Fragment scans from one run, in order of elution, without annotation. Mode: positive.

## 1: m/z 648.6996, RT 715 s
strong (>30%): 403.261 453.304 460.304 467.313 482.312 489.325 496.835 547.365 554.375 577.382

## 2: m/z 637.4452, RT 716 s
strong (>30%): 117.098 158.970 226.955 409.272 467.315 496.335 633.927 634.177 634.423 635.434

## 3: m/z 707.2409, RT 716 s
strong (>30%): 117.096 133.091 175.136 439.286 453.300 475.301 670.712 670.960 703.971 705.468

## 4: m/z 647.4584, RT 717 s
strong (>30%): 409.270 424.274 431.281 433.282 439.285 460.304 467.314 525.853 533.351 554.371

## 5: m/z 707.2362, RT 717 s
strong (>30%): 117.096 447.294 468.302 490.317 511.343 621.418 670.703 670.959 704.979 705.469

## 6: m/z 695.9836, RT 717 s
strong (>30%): 117.096 475.312 584.387 613.408 681.453 681.712 692.463 692.715 692.963 693.218

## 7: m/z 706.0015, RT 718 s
strong (>30%): 117.097 226.957 475.315 526.348 702.472 702.736 702.973 703.228 703.734 704.476

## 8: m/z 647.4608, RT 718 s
strong (>30%): 380.247 409.268 431.281 438.291 438.791 467.311 496.333 518.347 525.354 547.364

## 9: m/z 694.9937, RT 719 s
strong (>30%): 87.050 117.097 468.304 482.313 526.351 642.427 692.463 692.714 692.964 693.463

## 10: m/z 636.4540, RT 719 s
strong (>30%): 158.970 226.958 409.275 447.295 467.316 496.335 497.326 554.872 583.391 634.421

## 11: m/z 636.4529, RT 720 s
strong (>30%): 226.955 438.292 447.296 467.309 467.813 496.330 525.355 583.389 634.181 634.428

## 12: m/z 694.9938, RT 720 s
strong (>30%): 87.049 117.098 475.314 612.414 659.697 691.721 692.223 692.470 692.715 693.214

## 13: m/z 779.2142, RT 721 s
strong (>30%): 779.204
medium (5-30%): 431.284 460.303 489.325 496.335 518.351
weak (<5%): 175.138 438.292 554.373 737.499

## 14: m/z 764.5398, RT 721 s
strong (>30%): 764.530
medium (5-30%): 117.097 409.271 438.292 467.310 525.354 737.504 744.848 745.180 745.517

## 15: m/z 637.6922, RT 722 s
strong (>30%): 226.955 380.243 389.253 409.270 438.292 439.279 467.309 496.332 504.329 554.372

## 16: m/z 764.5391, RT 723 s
strong (>30%): 380.250 409.271 438.290 447.296 467.312 496.332 525.350 737.502 744.848 745.182

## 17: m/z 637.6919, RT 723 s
strong (>30%): 226.956 380.250 409.271 438.289 467.313 489.324 496.332 525.352 554.375 583.396

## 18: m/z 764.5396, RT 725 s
strong (>30%): 117.096 409.269 438.290 447.294 467.311 496.332 525.354 563.377 679.464 737.500

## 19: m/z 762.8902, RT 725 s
strong (>30%): 380.249 409.268 438.290 447.294 467.310 496.332 505.337 525.355 621.417 679.464

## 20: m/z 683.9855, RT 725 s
strong (>30%): 117.096 175.138 395.257 439.281 447.291 504.333 562.372 680.969 681.444 681.703

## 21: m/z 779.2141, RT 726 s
strong (>30%): 779.205
medium (5-30%): 402.262 431.281 460.304 467.311 489.323 518.346 547.365
weak (<5%): 117.095 438.289

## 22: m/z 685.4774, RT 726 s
strong (>30%): 117.095 133.091 157.126 388.249 446.284 453.292 475.306 526.345 533.351 540.356

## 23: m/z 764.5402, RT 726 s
strong (>30%): 764.530
medium (5-30%): 380.251 409.269 438.290 447.297 467.311 496.330 525.355 554.374 737.505

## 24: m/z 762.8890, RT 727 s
strong (>30%): 117.097 409.269 438.290 447.294 467.311 496.334 505.335 525.352 679.461 737.502

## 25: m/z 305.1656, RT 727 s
strong (>30%): 91.060 212.242 303.144

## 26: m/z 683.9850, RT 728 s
strong (>30%): 117.096 389.253 446.290 447.299 475.308 533.349 680.463 680.721 680.965 681.454

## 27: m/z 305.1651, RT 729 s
strong (>30%): 305.162
medium (5-30%): 91.060 212.243 303.144
weak (<5%): 92.064

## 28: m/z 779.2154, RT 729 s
strong (>30%): 779.206
medium (5-30%): 117.097 409.271 431.283 460.305 467.310 723.488
weak (<5%): 402.263 489.327 547.371

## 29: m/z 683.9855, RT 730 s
strong (>30%): 117.097 175.139 409.270 438.291 446.289 505.335 525.353 680.469 680.968 681.460

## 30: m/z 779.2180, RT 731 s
strong (>30%): 117.097 402.264 431.283 438.291 467.311 489.325 496.332 518.346 547.366 737.505

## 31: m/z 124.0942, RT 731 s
strong (>30%): 83.067 124.092
medium (5-30%): 106.073 107.072 121.095 122.101
weak (<5%): 79.060 84.071 95.057 108.077

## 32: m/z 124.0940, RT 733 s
strong (>30%): 83.067 124.093
medium (5-30%): 107.067 121.094 122.103
weak (<5%): 80.057 106.071

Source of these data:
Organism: Mus musculus
MS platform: impact
Sample: latitude and longitude as deposited: 32.84 N, 117.26 W; time: day 28 post-infection; extract: 50% methanol; infection phase: post; method: LC-MS C18 positive ESI, maXis Impact; material: feces; health: healthy; treatment: uninfected control
